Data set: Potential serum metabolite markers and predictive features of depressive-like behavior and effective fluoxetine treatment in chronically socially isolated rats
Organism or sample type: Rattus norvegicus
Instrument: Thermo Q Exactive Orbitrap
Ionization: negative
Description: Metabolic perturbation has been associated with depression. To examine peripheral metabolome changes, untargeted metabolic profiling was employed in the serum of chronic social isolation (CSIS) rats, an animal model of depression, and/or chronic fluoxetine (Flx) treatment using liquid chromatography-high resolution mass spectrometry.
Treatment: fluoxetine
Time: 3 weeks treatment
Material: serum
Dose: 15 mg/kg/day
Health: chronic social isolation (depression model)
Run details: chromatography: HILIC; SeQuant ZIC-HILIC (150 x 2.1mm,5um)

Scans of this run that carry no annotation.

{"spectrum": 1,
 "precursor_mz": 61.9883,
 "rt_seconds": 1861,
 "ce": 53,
 "peak_list": [[61.9882, 100]]}

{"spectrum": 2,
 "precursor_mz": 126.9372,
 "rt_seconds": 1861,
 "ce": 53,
 "peak_list": [[108.3892, 47], [107.5084, 46], [92.9437, 44], [82.9466, 100], [73.8995, 40]]}

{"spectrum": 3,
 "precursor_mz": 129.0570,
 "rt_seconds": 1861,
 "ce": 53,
 "peak_list": [[117.8269, 49], [97.4303, 45], [84.9437, 100], [64.8365, 40], [56.0078, 34], [51.8080, 33]]}

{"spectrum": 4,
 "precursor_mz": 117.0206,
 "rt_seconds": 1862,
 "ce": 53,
 "peak_list": [[99.9269, 100], [90.1035, 15], [73.0295, 24]]}

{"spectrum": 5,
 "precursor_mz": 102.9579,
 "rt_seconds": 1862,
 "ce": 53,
 "peak_list": [[92.1164, 85], [64.4972, 100], [62.1605, 84], [54.0133, 75], [53.9994, 68]]}

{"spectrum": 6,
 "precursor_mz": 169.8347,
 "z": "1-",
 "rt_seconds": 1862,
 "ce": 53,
 "peak_list": [[149.5179, 35], [134.8664, 100], [114.7308, 39], [102.4605, 44], [99.2775, 37], [62.1270, 31], [56.2814, 37], [55.8325, 31]]}

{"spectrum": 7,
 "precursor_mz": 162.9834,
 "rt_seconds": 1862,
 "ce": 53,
 "peak_list": [[127.1338, 94], [108.1353, 97], [58.0084, 100]]}

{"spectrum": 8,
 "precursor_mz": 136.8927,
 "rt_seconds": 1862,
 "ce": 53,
 "peak_list": [[122.8801, 99], [93.0355, 100], [91.9758, 85]]}

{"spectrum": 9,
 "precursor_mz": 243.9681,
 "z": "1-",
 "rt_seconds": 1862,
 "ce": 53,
 "peak_list": [[192.0586, 71], [129.9184, 62], [129.1387, 65], [113.1243, 71], [99.9269, 82], [91.9736, 100], [67.8879, 63]]}

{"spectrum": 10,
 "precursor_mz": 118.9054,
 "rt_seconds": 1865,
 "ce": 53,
 "peak_list": [[91.9739, 100], [74.7911, 86], [69.1101, 77]]}

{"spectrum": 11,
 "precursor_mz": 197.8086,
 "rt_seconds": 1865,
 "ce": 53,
 "peak_list": [[197.8084, 40], [162.8404, 100], [104.4601, 33], [90.3072, 34], [85.1865, 29], [70.2192, 28]]}

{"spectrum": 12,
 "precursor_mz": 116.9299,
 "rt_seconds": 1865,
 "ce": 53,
 "peak_list": [[116.9297, 61], [99.9267, 100], [89.1809, 17], [73.0294, 18], [58.7426, 16], [58.1078, 16], [56.6607, 16], [56.5614, 17], [56.1827, 17], [53.6657, 15], [50.2363, 19]]}

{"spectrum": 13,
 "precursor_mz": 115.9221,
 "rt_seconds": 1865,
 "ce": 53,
 "peak_list": [[84.6123, 82], [76.3787, 80], [74.0025, 81], [66.6236, 81], [63.9596, 100], [57.0968, 78]]}

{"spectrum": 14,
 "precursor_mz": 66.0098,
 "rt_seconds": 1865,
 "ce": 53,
 "peak_list": [[66.0098, 100]]}

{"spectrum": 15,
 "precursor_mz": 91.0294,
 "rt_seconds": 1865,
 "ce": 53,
 "peak_list": [[91.0295, 87], [76.6262, 86], [75.0692, 92], [74.2796, 95], [73.8401, 100], [54.6430, 79]]}

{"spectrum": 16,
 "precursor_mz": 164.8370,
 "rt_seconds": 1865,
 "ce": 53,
 "peak_list": [[105.3297, 98], [91.9761, 100], [85.0199, 86], [84.7282, 77], [68.5406, 82], [67.6618, 88], [67.5518, 100], [65.0103, 75], [64.7101, 98]]}

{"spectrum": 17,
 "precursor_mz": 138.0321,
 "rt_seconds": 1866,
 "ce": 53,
 "peak_list": [[91.9737, 100], [83.8773, 88], [61.1373, 89], [60.6145, 76], [56.9555, 63]]}

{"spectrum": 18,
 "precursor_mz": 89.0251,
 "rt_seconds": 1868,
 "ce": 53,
 "peak_list": [[89.0250, 100], [87.0093, 1], [71.0138, 3], [57.0779, 1], [56.9730, 1], [56.0838, 1]]}

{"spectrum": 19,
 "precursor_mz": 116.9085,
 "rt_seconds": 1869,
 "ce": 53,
 "peak_list": [[109.8533, 13], [99.9267, 100], [63.8866, 13]]}

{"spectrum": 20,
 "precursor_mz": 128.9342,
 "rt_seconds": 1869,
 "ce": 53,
 "peak_list": [[107.2197, 40], [99.0489, 43], [84.9436, 100], [59.4552, 37]]}

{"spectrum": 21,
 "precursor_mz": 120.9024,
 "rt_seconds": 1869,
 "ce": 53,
 "peak_list": [[108.8905, 100], [63.5793, 84], [57.5003, 77]]}

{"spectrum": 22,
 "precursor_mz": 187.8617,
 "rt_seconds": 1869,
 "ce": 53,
 "peak_list": [[152.1220, 87], [141.8690, 100], [74.0025, 80], [61.9884, 92]]}

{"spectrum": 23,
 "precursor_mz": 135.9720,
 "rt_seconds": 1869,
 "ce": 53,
 "peak_list": [[132.8087, 100], [115.0085, 89], [85.2231, 81], [84.8102, 87], [62.5036, 75], [59.7871, 81], [55.8907, 85], [51.2502, 66]]}

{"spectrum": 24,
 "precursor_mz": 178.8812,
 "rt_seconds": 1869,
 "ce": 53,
 "peak_list": [[91.9743, 75], [81.6848, 73], [69.8295, 73], [57.9755, 100], [56.2554, 56], [51.2311, 56]]}

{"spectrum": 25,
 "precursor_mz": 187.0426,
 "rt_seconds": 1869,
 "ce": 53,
 "peak_list": [[187.0423, 100], [66.0098, 87], [56.9579, 48], [54.0458, 48]]}

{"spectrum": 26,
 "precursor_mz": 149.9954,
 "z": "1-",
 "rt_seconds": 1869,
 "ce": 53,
 "peak_list": [[118.8562, 100], [84.9707, 93], [79.0949, 91], [55.1405, 78]]}

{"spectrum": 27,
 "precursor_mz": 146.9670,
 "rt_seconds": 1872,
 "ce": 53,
 "peak_list": [[89.0252, 3], [61.9883, 100]]}

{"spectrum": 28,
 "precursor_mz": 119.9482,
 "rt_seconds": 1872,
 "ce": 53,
 "peak_list": [[84.5462, 5], [82.9741, 5], [79.8508, 5], [71.9390, 5], [61.9883, 100], [55.4276, 4]]}

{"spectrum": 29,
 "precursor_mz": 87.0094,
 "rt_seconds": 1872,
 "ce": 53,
 "peak_list": [[58.9043, 94], [56.6432, 100]]}

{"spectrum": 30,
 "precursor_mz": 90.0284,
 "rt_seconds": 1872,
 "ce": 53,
 "peak_list": [[90.0280, 100], [88.3030, 21], [57.6405, 18]]}

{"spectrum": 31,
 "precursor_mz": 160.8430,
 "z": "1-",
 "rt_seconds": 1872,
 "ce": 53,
 "peak_list": [[160.8431, 100], [127.2958, 36], [87.1582, 37], [73.6356, 32], [51.1730, 28], [50.1819, 28]]}

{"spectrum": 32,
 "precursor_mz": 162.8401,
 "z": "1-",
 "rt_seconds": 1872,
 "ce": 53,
 "peak_list": [[162.8402, 100], [131.6603, 32], [106.4537, 28], [102.0502, 29], [63.4965, 25], [54.2884, 27], [50.9147, 32]]}

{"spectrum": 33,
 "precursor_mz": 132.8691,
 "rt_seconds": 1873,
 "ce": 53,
 "peak_list": [[132.8688, 100], [104.0344, 47], [101.7927, 49], [90.7444, 44], [66.1099, 52], [58.4546, 41]]}

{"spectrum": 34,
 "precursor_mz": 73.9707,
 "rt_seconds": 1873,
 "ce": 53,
 "peak_list": [[67.0400, 100], [62.1592, 81]]}

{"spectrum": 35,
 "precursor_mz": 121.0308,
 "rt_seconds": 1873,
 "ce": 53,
 "peak_list": [[107.6187, 89], [105.6338, 100], [78.7802, 95], [67.3417, 82], [64.7166, 85], [60.3402, 82], [54.8005, 79], [54.2604, 78], [53.7701, 86]]}

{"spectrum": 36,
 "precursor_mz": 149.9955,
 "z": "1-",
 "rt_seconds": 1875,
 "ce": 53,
 "peak_list": [[136.9291, 100], [117.9211, 84], [109.1469, 75], [70.0688, 87]]}

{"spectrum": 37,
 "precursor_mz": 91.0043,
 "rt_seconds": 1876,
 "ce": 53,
 "peak_list": [[71.5939, 96], [60.9867, 100], [59.5943, 76], [51.0785, 85]]}

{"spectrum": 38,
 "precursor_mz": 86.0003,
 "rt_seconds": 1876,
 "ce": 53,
 "peak_list": [[86.0002, 100], [74.5550, 16], [69.0045, 17], [64.1272, 20], [61.7500, 17], [52.8058, 16]]}

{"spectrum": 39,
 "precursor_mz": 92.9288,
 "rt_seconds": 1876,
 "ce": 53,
 "peak_list": [[92.9291, 100], [76.9544, 68], [65.0147, 81]]}

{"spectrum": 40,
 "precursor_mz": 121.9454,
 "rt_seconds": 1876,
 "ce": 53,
 "peak_list": [[85.5202, 9], [77.9236, 10], [61.9883, 100], [59.5680, 8], [58.4200, 9], [53.0311, 7]]}

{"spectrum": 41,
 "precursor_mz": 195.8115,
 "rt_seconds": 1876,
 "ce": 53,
 "peak_list": [[160.8433, 100], [86.0644, 34], [54.0131, 33], [51.9264, 32]]}

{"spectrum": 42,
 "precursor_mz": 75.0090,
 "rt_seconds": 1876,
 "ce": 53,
 "peak_list": [[75.0091, 100]]}

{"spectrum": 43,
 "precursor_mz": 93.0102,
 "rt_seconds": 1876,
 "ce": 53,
 "peak_list": [[93.0101, 100], [65.0143, 44], [57.0646, 29], [57.0566, 33]]}

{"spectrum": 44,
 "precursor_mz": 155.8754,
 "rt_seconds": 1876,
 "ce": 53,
 "peak_list": [[140.0983, 100], [103.3962, 82], [80.7991, 84], [51.4625, 69], [50.6330, 74]]}

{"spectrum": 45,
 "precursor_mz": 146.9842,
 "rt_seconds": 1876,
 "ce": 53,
 "peak_list": [[61.9883, 100]]}

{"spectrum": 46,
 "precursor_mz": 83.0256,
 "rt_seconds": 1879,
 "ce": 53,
 "peak_list": [[83.0256, 100], [74.4677, 30], [63.6535, 27], [53.0996, 24]]}

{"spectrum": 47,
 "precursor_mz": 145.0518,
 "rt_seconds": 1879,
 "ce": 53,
 "peak_list": [[136.4010, 85], [90.0838, 79], [89.3026, 100], [72.7137, 89], [57.1444, 78], [56.7404, 69], [50.0381, 76]]}

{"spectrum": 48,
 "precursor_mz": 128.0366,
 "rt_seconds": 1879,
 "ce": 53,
 "peak_list": [[117.7345, 55], [100.0475, 48], [91.9752, 100], [86.5022, 47], [84.9810, 52], [81.1385, 50], [64.4664, 43], [62.1231, 46]]}

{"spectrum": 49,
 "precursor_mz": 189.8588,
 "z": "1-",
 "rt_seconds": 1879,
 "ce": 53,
 "peak_list": [[143.8667, 100], [79.7937, 92], [77.9388, 91], [73.9175, 99]]}

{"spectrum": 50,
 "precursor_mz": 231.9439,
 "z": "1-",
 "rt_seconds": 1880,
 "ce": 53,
 "peak_list": [[91.9753, 100], [84.9769, 77], [83.0293, 81], [50.0669, 76]]}

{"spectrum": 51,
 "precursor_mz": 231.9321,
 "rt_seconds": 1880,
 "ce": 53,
 "peak_list": [[137.0579, 87], [75.0469, 100], [61.9882, 86], [56.9991, 80]]}

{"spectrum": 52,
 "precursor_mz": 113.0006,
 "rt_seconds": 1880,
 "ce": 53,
 "peak_list": [[71.9234, 10], [68.9957, 100], [63.9380, 9], [59.0108, 9]]}

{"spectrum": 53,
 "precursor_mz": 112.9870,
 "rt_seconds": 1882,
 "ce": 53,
 "peak_list": [[105.0797, 12], [102.2590, 10], [86.8274, 9], [82.5782, 11], [70.2989, 10], [68.9958, 100], [54.6445, 9]]}

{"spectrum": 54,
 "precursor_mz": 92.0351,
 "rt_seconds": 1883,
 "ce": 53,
 "peak_list": [[92.0351, 100], [89.3717, 33], [59.3093, 31], [50.9454, 27]]}

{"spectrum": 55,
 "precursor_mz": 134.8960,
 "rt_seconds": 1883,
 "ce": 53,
 "peak_list": [[134.8962, 100], [114.4887, 26], [99.9269, 62], [55.2775, 17], [54.1952, 18]]}

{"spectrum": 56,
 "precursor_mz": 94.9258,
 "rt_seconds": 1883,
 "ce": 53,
 "peak_list": [[76.6148, 94], [69.2238, 100], [52.0507, 95]]}

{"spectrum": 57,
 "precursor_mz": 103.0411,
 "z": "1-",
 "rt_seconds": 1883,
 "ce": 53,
 "peak_list": [[92.7007, 92], [83.7763, 77], [71.7043, 100], [55.7237, 88]]}

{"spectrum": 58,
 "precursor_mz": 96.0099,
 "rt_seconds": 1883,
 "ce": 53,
 "peak_list": [[86.1395, 42], [68.8510, 34], [68.0141, 100], [67.9363, 35], [56.4126, 43], [50.0034, 34]]}

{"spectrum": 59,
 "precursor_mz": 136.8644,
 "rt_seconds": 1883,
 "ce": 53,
 "peak_list": [[136.8638, 100], [98.5297, 47], [73.5300, 37], [70.9328, 35], [63.8554, 38]]}

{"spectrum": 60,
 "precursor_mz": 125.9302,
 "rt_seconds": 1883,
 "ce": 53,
 "peak_list": [[109.6188, 96], [86.0505, 100], [74.6174, 85], [70.9825, 86], [53.4303, 74], [51.4157, 78]]}
